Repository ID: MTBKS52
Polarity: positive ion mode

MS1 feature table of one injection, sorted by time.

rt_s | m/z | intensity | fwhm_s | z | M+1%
720 | 322.296 | 1.5e1 | 5 | - | -
720 | 159.968 | 1.4e1 | 4 | - | -
720 | 411.367 | 1.2e1 | 5 | - | -
720 | 137.964 | 7.1e0 | 6 | - | -
721 | 241.886 | 1.7e1 | 7 | - | -
722 | 145.956 | 1.5e1 | 6 | - | -
722 | 101.075 | 1.4e1 | 4 | - | -
722 | 542.441 | 1.2e1 | 3 | - | -
722 | 580.298 | 8.1e0 | 6 | - | -
723 | 371.279 | 2.2e1 | 4 | - | -
723 | 101.966 | 5.1e0 | 4 | - | -
723 | 433.246 | 1.8e1 | 5 | - | -
723 | 126.967 | 7.1e0 | 4 | - | -
724 | 130.969 | 1.9e1 | 6 | - | -
724 | 576.400 | 5.1e0 | 5 | - | -
724 | 433.233 | 1.6e1 | 8 | - | -
724 | 352.305 | 1.3e1 | 3 | - | -
725 | 415.298 | 2.8e1 | 6 | - | -
725 | 101.509 | 8.1e0 | 3 | - | -
725 | 101.008 | 5.1e0 | 7 | - | -
726 | 394.349 | 1.6e1 | 8 | - | -
726 | 142.991 | 1.3e1 | 8 | - | -
726 | 114.016 | 9.1e0 | 4 | - | -
726 | 261.220 | 8.1e0 | 2 | - | -
726 | 110.980 | 5.1e0 | 4 | - | -
726 | 184.982 | 3.3e1 | 6 | - | -
726 | 116.971 | 6.3e0 | 5 | - | -
726 | 340.361 | 6.1e0 | 4 | - | -
727 | 241.887 | 1.7e1 | 5 | - | -
727 | 165.988 | 1.6e1 | 7 | - | -
727 | 459.323 | 1.3e1 | 5 | - | -
727 | 397.340 | 9.1e0 | 5 | - | -
727 | 161.969 | 6.1e0 | 5 | - | -
727 | 411.358 | 1.2e1 | 4 | - | -
727 | 140.959 | 8.5e0 | 3 | - | -
727 | 467.364 | 8.1e0 | 7 | - | -
727 | 138.976 | 8.1e0 | 7 | - | -
728 | 440.361 | 3.9e1 | 8 | - | -
728 | 110.019 | 3.5e1 | 26 | - | -
728 | 112.517 | 2.0e1 | 4 | - | -
728 | 158.007 | 1.4e1 | 10 | - | -
728 | 242.885 | 6.1e0 | 3 | - | -
728 | 512.421 | 6.1e0 | 7 | - | -
728 | 161.097 | 5.1e0 | 3 | - | -
728 | 522.349 | 4.3e1 | 8 | - | -
728 | 141.957 | 3.5e1 | 5 | - | -
729 | 522.357 | 4.0e1 | 6 | - | -
729 | 336.298 | 3.6e1 | 5 | - | -
729 | 396.338 | 2.9e1 | 3 | - | -
729 | 572.444 | 1.0e1 | 2 | - | -
729 | 437.358 | 1.1e1 | 3 | - | -
729 | 112.967 | 8.1e0 | 5 | - | -
729 | 195.995 | 5.1e0 | 3 | - | -
730 | 371.280 | 2.5e1 | 6 | - | -
730 | 140.996 | 2.5e1 | 10 | - | -
730 | 130.965 | 1.8e1 | 5 | - | -
730 | 153.982 | 7.1e0 | 5 | - | -
730 | 149.958 | 1.5e1 | 3 | - | -
730 | 100.958 | 6.1e0 | 6 | - | -
731 | 186.964 | 3.2e1 | 5 | - | -
731 | 142.952 | 5.3e0 | 3 | - | -
731 | 402.299 | 1.5e1 | 5 | - | -
731 | 352.307 | 1.2e1 | 3 | - | -
731 | 114.975 | 1.0e1 | 2 | - | -
731 | 616.473 | 5.1e0 | 3 | - | -
732 | 128.952 | 2.3e1 | 11 | - | -
732 | 113.017 | 2.1e1 | 13 | - | -
732 | 153.955 | 7.1e0 | 6 | - | -
733 | 379.305 | 3.3e1 | 3 | - | -
733 | 130.970 | 1.7e1 | 7 | - | -
733 | 243.882 | 1.1e1 | 4 | - | -
733 | 124.957 | 5.4e0 | 5 | - | -
734 | 102.038 | 4.1e0 | 5 | - | -
734 | 114.969 | 4.1e0 | 5 | - | -
734 | 241.888 | 1.8e1 | 6 | - | -
734 | 102.507 | 5.1e0 | 7 | - | -
734 | 108.023 | 4.1e0 | 4 | - | -
735 | 184.987 | 4.4e1 | 8 | - | -
735 | 454.297 | 3.6e1 | 5 | - | -
735 | 449.287 | 5.1e0 | 7 | - | -
735 | 224.991 | 4.1e0 | 6 | - | -
736 | 145.950 | 1.5e1 | 4 | - | -
736 | 336.310 | 8.6e0 | 3 | - | -
736 | 305.263 | 8.0e0 | 3 | - | -
736 | 102.510 | 5.1e0 | 4 | - | -
736 | 111.731 | 4.1e0 | 4 | - | -
736 | 159.964 | 1.4e1 | 5 | - | -
736 | 100.012 | 1.2e1 | 9 | - | -
737 | 223.990 | 1.5e1 | 6 | - | -
737 | 523.362 | 1.1e1 | 5 | - | -
737 | 114.963 | 4.2e0 | 5 | - | -
737 | 114.078 | 4.1e0 | 7 | - | -
737 | 182.965 | 2.7e1 | 5 | - | -
738 | 117.957 | 8.1e0 | 4 | - | -
738 | 138.974 | 1.1e1 | 7 | - | -
738 | 137.971 | 1.0e1 | 4 | - | -
738 | 393.314 | 1.0e1 | 9 | - | -
739 | 101.507 | 7.1e0 | 9 | - | -
739 | 256.929 | 6.6e0 | 10 | - | -
739 | 411.337 | 5.1e0 | 4 | - | -
